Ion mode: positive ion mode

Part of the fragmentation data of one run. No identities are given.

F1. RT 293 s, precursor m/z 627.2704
(199.1325 : 1656)
(215.1292 : 1782)
(227.1283 : 2054)
(245.0702 : 1887)
(439.1636 : 1929)
(624.0369 : 5493)
(625.0453 : 2326)
(625.3256 : 2956)
(625.3444 : 3166)
(627.2715 : 9999)

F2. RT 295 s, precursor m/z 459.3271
(89.0589 : 613)
(121.0997 : 584)
(149.0989 : 584)
(165.0908 : 613)
(326.1972 : 686)
(425.3076 : 613)
(441.3083 : 555)
(457.2663 : 1460)
(457.3130 : 1401)
(459.3277 : 9999)

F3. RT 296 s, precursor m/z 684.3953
(133.0857 : 2054)
(185.1219 : 2424)
(215.1245 : 2290)
(353.1851 : 2087)
(681.3533 : 6093)
(681.4607 : 3132)
(682.3511 : 3603)
(682.3906 : 3232)
(682.8635 : 2087)
(684.3947 : 9999)

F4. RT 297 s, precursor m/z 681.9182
(215.1272 : 1650)
(277.2154 : 1535)
(605.3429 : 1670)
(678.3584 : 1285)
(678.3961 : 1421)
(678.8929 : 1459)
(679.3557 : 2380)
(679.3889 : 2398)
(679.4598 : 9999)
(680.3696 : 4106)

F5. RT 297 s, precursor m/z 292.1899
(153.0926 : 422)
(173.0977 : 366)
(176.1055 : 1864)
(210.1526 : 366)
(245.1913 : 622)
(247.0838 : 377)
(257.1223 : 477)
(267.1531 : 466)
(275.2021 : 388)
(292.1913 : 9999)

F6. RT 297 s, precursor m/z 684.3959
(133.0889 : 2015)
(199.1310 : 1592)
(215.1268 : 2732)
(321.2471 : 2863)
(339.2494 : 1459)
(651.4001 : 1644)
(680.4717 : 1565)
(681.3401 : 6977)
(682.3494 : 1830)
(684.3979 : 9999)

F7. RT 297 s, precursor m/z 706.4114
(215.1343 : 2102)
(331.1517 : 1352)
(392.2390 : 1811)
(627.3627 : 1473)
(702.9164 : 1618)
(703.4180 : 5580)
(704.3503 : 1908)
(704.4283 : 5844)
(704.8816 : 1545)
(706.4052 : 9999)

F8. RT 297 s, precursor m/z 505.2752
(89.0557 : 1925)
(317.1701 : 5722)
(318.1716 : 1979)
(345.2928 : 1658)
(490.9571 : 1177)
(495.2633 : 2085)
(502.3024 : 1417)
(503.2993 : 7778)
(503.3469 : 9999)
(505.2806 : 8900)

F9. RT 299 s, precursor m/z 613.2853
(199.1346 : 2910)
(215.1287 : 2021)
(425.1912 : 2372)
(575.2812 : 2156)
(597.3759 : 1510)
(610.3439 : 4851)
(611.3046 : 6899)
(611.3337 : 6064)
(611.3808 : 3557)
(613.2902 : 9999)

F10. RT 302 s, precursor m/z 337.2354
(169.0320 : 624)
(185.1127 : 451)
(185.1565 : 659)
(191.0453 : 451)
(221.1109 : 468)
(237.1833 : 780)
(317.0654 : 485)
(322.1191 : 659)
(335.2187 : 2461)
(337.2366 : 9999)

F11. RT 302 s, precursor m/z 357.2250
(125.0601 : 1327)
(137.1259 : 782)
(171.1035 : 735)
(213.1117 : 735)
(228.0613 : 782)
(271.1438 : 972)
(313.2168 : 806)
(355.1686 : 1185)
(355.2849 : 806)
(357.2246 : 9999)

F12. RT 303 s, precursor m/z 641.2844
(125.0922 : 2293)
(209.0476 : 2986)
(227.0653 : 2881)
(227.1255 : 5654)
(245.0728 : 6425)
(397.1540 : 2186)
(453.1774 : 6718)
(637.8662 : 2240)
(638.3961 : 3254)
(641.2823 : 9999)

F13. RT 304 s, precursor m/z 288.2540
(88.0738 : 2763)
(106.0847 : 9999)
(227.2013 : 1180)
(288.2540 : 7675)

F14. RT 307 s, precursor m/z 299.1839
(109.1013 : 559)
(137.0938 : 630)
(179.1060 : 642)
(197.1467 : 690)
(253.1746 : 535)
(279.2351 : 2510)
(281.2115 : 1582)
(283.1644 : 523)
(297.2195 : 571)
(299.1835 : 9999)

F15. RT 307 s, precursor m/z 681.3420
(678.3958 : 1077)
(679.3309 : 567)
(679.4606 : 9999)
(681.3469 : 2668)

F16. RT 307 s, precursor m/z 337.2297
(151.1090 : 710)
(174.1263 : 820)
(181.0692 : 820)
(200.1558 : 847)
(211.1021 : 1093)
(215.1248 : 820)
(290.2401 : 710)
(306.1263 : 820)
(320.2331 : 1284)
(335.2189 : 9999)

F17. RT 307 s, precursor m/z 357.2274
(106.0842 : 888)
(109.0656 : 994)
(111.0896 : 1395)
(133.0598 : 1501)
(195.0999 : 761)
(217.1963 : 888)
(247.2093 : 972)
(340.2825 : 994)
(355.2578 : 846)
(357.2289 : 9999)

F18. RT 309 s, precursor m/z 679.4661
(97.0985 : 1510)
(184.0711 : 2062)
(261.2216 : 1348)
(353.2740 : 2046)
(676.3667 : 2695)
(676.4025 : 2549)
(676.8695 : 2467)
(677.3771 : 3540)
(677.4523 : 1899)
(679.4592 : 9999)

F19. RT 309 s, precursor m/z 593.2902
(223.0737 : 1720)
(311.1238 : 2197)
(575.2800 : 9999)
(576.2816 : 2866)
(590.3361 : 3725)
(590.8496 : 1720)
(591.3190 : 3662)
(591.3388 : 3884)
(591.3927 : 3742)
(593.2897 : 5429)

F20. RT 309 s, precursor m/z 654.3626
(89.0584 : 3630)
(171.1056 : 2580)
(215.1259 : 9999)
(216.1296 : 3281)
(651.3489 : 5795)
(651.4008 : 3757)
(651.8740 : 4714)
(652.3405 : 4968)
(652.3689 : 4936)
(652.4199 : 3056)

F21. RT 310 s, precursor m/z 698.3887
(93.0693 : 2225)
(199.1345 : 2408)
(215.1271 : 9999)
(321.2456 : 2408)
(443.2486 : 1616)
(695.3945 : 1525)
(695.9303 : 3840)
(696.4008 : 4206)
(696.4705 : 1799)
(698.3799 : 7621)

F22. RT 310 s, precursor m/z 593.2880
(239.0705 : 1122)
(279.1358 : 969)
(311.1245 : 1966)
(572.3455 : 1085)
(575.2804 : 9999)
(576.2858 : 3720)
(590.3438 : 2440)
(591.3525 : 1755)
(591.4069 : 1755)
(593.2905 : 6220)

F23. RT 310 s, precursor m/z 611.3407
(89.0587 : 1974)
(125.0943 : 1042)
(227.1288 : 1330)
(321.2371 : 1263)
(428.3582 : 1974)
(593.8704 : 1241)
(608.3372 : 1153)
(608.3714 : 1442)
(609.3463 : 3481)
(611.3408 : 9999)

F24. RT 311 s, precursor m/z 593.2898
(125.0910 : 1457)
(171.1085 : 2242)
(211.0787 : 1439)
(311.1270 : 2467)
(388.2411 : 1421)
(575.2767 : 9999)
(576.2780 : 3813)
(590.3434 : 8222)
(591.3546 : 7157)
(593.2971 : 6035)

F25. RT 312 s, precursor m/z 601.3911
(149.0964 : 1271)
(171.1003 : 2170)
(199.1310 : 1639)
(227.1262 : 2032)
(323.1909 : 1247)
(415.2297 : 1293)
(585.3260 : 1385)
(598.3344 : 2402)
(599.3757 : 8290)
(601.3885 : 9999)

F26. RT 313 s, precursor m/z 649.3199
(199.1338 : 1853)
(209.1284 : 1736)
(213.1209 : 2617)
(215.1271 : 3352)
(241.1452 : 1794)
(433.2957 : 1676)
(646.3508 : 1676)
(646.4172 : 3647)
(647.3676 : 8559)
(649.3246 : 9999)

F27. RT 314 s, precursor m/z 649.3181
(133.0837 : 1692)
(199.1332 : 2988)
(211.0718 : 1692)
(333.2082 : 1450)
(335.2192 : 2417)
(461.2003 : 1472)
(646.4053 : 2219)
(647.3704 : 3779)
(647.4006 : 3076)
(649.3143 : 9999)

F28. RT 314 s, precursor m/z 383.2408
(88.0701 : 1003)
(106.0914 : 2130)
(107.0513 : 1128)
(220.1114 : 977)
(257.1891 : 877)
(354.2124 : 1178)
(364.2592 : 1153)
(368.3107 : 2907)
(381.2371 : 1504)
(383.2407 : 9999)

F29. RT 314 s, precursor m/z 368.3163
(88.0742 : 1990)
(95.0842 : 550)
(106.0627 : 479)
(106.0842 : 6313)
(107.0878 : 426)
(223.1704 : 417)
(268.2623 : 559)
(321.2076 : 666)
(350.3026 : 489)
(368.3178 : 9999)

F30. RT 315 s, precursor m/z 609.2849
(245.1388 : 1946)
(409.1776 : 1829)
(573.2654 : 9999)
(574.2719 : 2684)
(591.2751 : 3745)
(592.2571 : 1770)
(592.2897 : 1681)
(606.3329 : 2624)
(606.3918 : 3185)
(607.3362 : 6102)

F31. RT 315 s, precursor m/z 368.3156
(88.0754 : 705)
(106.0846 : 5859)
(321.2073 : 268)
(350.3087 : 244)
(358.2115 : 263)
(368.3166 : 9999)

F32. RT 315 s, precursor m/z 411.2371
(159.1177 : 1198)
(179.1093 : 1224)
(193.1368 : 1042)
(198.1870 : 1067)
(201.1089 : 1146)
(396.3470 : 1172)
(405.1833 : 1042)
(409.2616 : 1380)
(409.3143 : 1822)
(411.2357 : 9999)

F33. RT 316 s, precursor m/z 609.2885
(123.0524 : 2774)
(235.1324 : 2671)
(426.3380 : 2878)
(427.1842 : 2932)
(573.2595 : 7587)
(574.2647 : 4764)
(591.2636 : 2774)
(606.3359 : 4606)
(606.3933 : 8690)
(607.3415 : 9999)

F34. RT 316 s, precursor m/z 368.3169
(88.0744 : 1450)
(106.0841 : 5532)
(107.0824 : 407)
(125.0962 : 481)
(149.1362 : 644)
(263.2344 : 367)
(275.2106 : 440)
(307.2614 : 342)
(350.3109 : 554)
(368.3165 : 9999)

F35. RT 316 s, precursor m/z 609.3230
(107.0502 : 1410)
(125.0587 : 1802)
(205.1238 : 1515)
(426.3204 : 2272)
(427.3574 : 3811)
(606.3467 : 1697)
(606.3896 : 3576)
(606.8709 : 1488)
(607.3582 : 4594)
(609.3257 : 9999)

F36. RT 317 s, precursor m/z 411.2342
(183.0789 : 326)
(183.1316 : 443)
(201.1409 : 416)
(212.0974 : 398)
(259.1188 : 317)
(293.2090 : 326)
(377.2539 : 434)
(409.2001 : 461)
(409.2525 : 434)
(411.2362 : 9999)

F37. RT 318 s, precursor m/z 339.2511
(95.0824 : 771)
(99.0818 : 888)
(119.0889 : 818)
(174.0610 : 841)
(188.0891 : 818)
(261.2239 : 841)
(337.0971 : 1215)
(337.2175 : 1215)
(337.2502 : 1846)
(339.2463 : 9999)

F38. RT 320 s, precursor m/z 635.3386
(291.1671 : 696)
(335.1464 : 696)
(393.2265 : 604)
(475.2321 : 696)
(596.3805 : 650)
(632.3577 : 2245)
(632.8491 : 774)
(633.3697 : 2878)
(633.4217 : 1378)
(635.3409 : 9999)

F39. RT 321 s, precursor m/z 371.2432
(97.1031 : 376)
(125.0938 : 693)
(127.1095 : 1327)
(171.0970 : 798)
(189.0952 : 376)
(189.1116 : 529)
(227.1280 : 364)
(355.2126 : 305)
(369.2208 : 505)
(371.2427 : 9999)

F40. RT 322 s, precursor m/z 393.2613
(109.0648 : 1824)
(129.0406 : 969)
(147.1115 : 997)
(149.1044 : 969)
(149.1306 : 969)
(204.0688 : 1196)
(277.2095 : 1139)
(374.1831 : 1111)
(375.2524 : 1054)
(393.2605 : 9999)

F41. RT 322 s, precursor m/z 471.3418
(127.1136 : 5893)
(285.1847 : 9071)
(369.1492 : 4884)
(405.1640 : 5735)
(428.1681 : 5735)
(453.3402 : 9150)
(454.3480 : 5814)
(462.9495 : 4652)
(469.2400 : 5661)
(469.3113 : 9999)

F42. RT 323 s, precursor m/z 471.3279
(351.1284 : 1282)
(369.1375 : 928)
(387.1487 : 1550)
(423.1836 : 1135)
(428.1834 : 2185)
(453.3307 : 806)
(468.3112 : 1526)
(469.2737 : 1428)
(469.3136 : 2575)
(471.3319 : 9999)

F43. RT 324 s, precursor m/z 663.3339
(249.1075 : 685)
(437.2160 : 538)
(475.2319 : 832)
(476.2356 : 489)
(660.3459 : 818)
(660.3829 : 651)
(660.4489 : 511)
(660.8726 : 587)
(661.3821 : 1699)
(663.3364 : 9999)

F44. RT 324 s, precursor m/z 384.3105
(88.0733 : 2734)
(106.0858 : 3874)
(186.1359 : 1168)
(198.0829 : 1054)
(266.2095 : 997)
(284.1603 : 1139)
(321.2645 : 997)
(323.2628 : 1367)
(366.3011 : 9999)
(384.3122 : 9057)

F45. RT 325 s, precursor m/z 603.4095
(133.0850 : 672)
(171.1043 : 1163)
(189.1129 : 728)
(227.1317 : 994)
(397.2204 : 924)
(425.3365 : 1232)
(585.3261 : 826)
(601.3493 : 2688)
(601.3817 : 2632)
(603.4055 : 9999)

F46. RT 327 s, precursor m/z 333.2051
(101.0461 : 727)
(124.9930 : 788)
(139.1103 : 848)
(167.0448 : 1182)
(179.0477 : 788)
(179.1082 : 909)
(235.1259 : 1061)
(250.1534 : 818)
(309.1524 : 788)
(333.2066 : 9999)

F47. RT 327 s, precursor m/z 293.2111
(99.0787 : 514)
(109.0613 : 449)
(113.0958 : 486)
(122.0724 : 598)
(151.1125 : 8212)
(152.1078 : 561)
(177.1264 : 1224)
(257.1938 : 589)
(275.2012 : 1467)
(293.2124 : 9999)

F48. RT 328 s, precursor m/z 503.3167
(197.0447 : 727)
(197.0811 : 632)
(215.1286 : 1263)
(266.1578 : 632)
(269.1939 : 616)
(337.2158 : 790)
(487.3147 : 695)
(501.2864 : 2876)
(501.3404 : 2164)
(503.3186 : 9999)

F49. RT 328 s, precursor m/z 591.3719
(154.0871 : 1466)
(199.1296 : 1395)
(293.1087 : 1277)
(392.3295 : 1277)
(410.3272 : 1961)
(575.2798 : 5532)
(588.3283 : 3098)
(588.8295 : 2411)
(589.3351 : 3618)
(591.3652 : 9999)

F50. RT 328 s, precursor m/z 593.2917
(133.0647 : 1837)
(154.0862 : 1666)
(223.0719 : 1666)
(293.2110 : 1538)
(410.3285 : 2522)
(575.2740 : 9999)
(575.3618 : 1367)
(576.2797 : 3740)
(577.2717 : 1902)
(591.3713 : 8163)

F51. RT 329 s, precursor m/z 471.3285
(143.0836 : 321)
(168.0317 : 345)
(227.1238 : 329)
(331.1581 : 337)
(351.1313 : 313)
(369.1466 : 329)
(468.3238 : 353)
(469.2741 : 462)
(469.3133 : 2092)
(471.3305 : 9999)

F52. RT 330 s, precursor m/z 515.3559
(137.0910 : 180)
(184.0734 : 443)
(277.2173 : 174)
(295.1984 : 198)
(477.2785 : 165)
(481.3165 : 174)
(512.2974 : 195)
(512.3313 : 253)
(513.3385 : 1063)
(515.3547 : 9999)

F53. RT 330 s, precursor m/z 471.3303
(125.0947 : 1091)
(163.1207 : 990)
(223.0670 : 848)
(251.2042 : 1192)
(387.1467 : 970)
(410.1598 : 1152)
(420.7744 : 950)
(433.2949 : 1030)
(469.3028 : 3071)
(471.3305 : 9999)

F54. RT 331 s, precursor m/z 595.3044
(211.0758 : 1244)
(263.1414 : 1418)
(279.1369 : 1568)
(409.2202 : 1045)
(559.2831 : 9999)
(560.2858 : 4328)
(561.2924 : 1085)
(575.2810 : 1191)
(577.2936 : 1858)
(593.3251 : 947)

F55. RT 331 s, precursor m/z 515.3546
(169.1181 : 792)
(184.0747 : 1435)
(202.1344 : 627)
(213.1083 : 1072)
(407.2816 : 940)
(481.2882 : 710)
(507.2998 : 693)
(512.3198 : 2046)
(513.3428 : 3942)
(515.3564 : 9999)

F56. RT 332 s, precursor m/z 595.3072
(187.1119 : 1294)
(263.1426 : 975)
(279.1403 : 1605)
(409.2149 : 1050)
(559.2838 : 9999)
(560.2886 : 4360)
(561.2944 : 1428)
(577.2969 : 2856)
(578.2927 : 1135)
(593.3288 : 2336)

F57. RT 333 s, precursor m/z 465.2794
(106.0786 : 909)
(181.0925 : 1039)
(248.1375 : 909)
(283.1732 : 1013)
(309.1505 : 987)
(313.0894 : 1039)
(440.1573 : 1195)
(447.2964 : 1039)
(463.3129 : 1455)
(465.2834 : 9999)

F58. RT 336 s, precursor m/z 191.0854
(109.1020 : 545)
(119.0515 : 454)
(133.1037 : 432)
(165.0735 : 727)
(166.0751 : 545)
(174.0627 : 364)
(189.0726 : 1273)
(191.0862 : 9999)

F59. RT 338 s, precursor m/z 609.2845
(293.2070 : 902)
(573.2647 : 7074)
(574.2844 : 2690)
(591.2748 : 9999)
(592.2764 : 5966)
(605.8710 : 981)
(606.3102 : 934)
(606.3494 : 1409)
(607.3474 : 2293)
(609.2897 : 5917)

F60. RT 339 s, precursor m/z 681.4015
(184.0747 : 1720)
(209.1358 : 1924)
(215.1221 : 1866)
(247.2435 : 3061)
(265.2490 : 3674)
(339.2832 : 3061)
(357.3013 : 9999)
(358.3051 : 2448)
(679.3687 : 3322)
(679.4626 : 3964)
